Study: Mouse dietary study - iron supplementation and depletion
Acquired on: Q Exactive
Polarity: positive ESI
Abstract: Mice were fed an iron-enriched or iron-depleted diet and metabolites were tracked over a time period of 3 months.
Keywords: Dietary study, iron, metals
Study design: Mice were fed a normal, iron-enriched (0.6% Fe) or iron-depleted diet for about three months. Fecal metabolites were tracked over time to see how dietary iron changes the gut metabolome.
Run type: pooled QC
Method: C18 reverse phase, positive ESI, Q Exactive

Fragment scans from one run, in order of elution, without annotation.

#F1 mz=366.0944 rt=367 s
366.0948	100
304.6674	14
304.6963	13
227.9213	5

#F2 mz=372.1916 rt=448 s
268.0967	100
286.1073	30
314.1385	20

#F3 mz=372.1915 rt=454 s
268.0968	100
286.1073	34
314.1386	20

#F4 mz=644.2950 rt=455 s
268.0967	100
286.1073	32
314.1385	32

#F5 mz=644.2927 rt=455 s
268.0969	100
286.1074	32
314.1387	31

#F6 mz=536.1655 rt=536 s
299.0617	100
167.0555	22
281.0509	21
149.0449	20
344.9765	16
415.0365	14
91.0579	9
359.0285	9
239.0948	7
503.1063	7
283.0303	6
225.0431	6
223.0640	5
221.0843	4
341.0177	1
304.6967	1
297.0821	1
266.9988	1
190.0720	1
519.1385	1

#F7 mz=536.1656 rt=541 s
299.0618	100
149.0450	23
167.0555	23
281.0513	20
344.9760	16
415.0369	14
91.0580	12
359.0286	8
239.0947	8
283.0298	7
503.1071	6
221.0845	5
223.0642	5
225.0422	4
341.0193	2
304.6739	2
267.0009	2
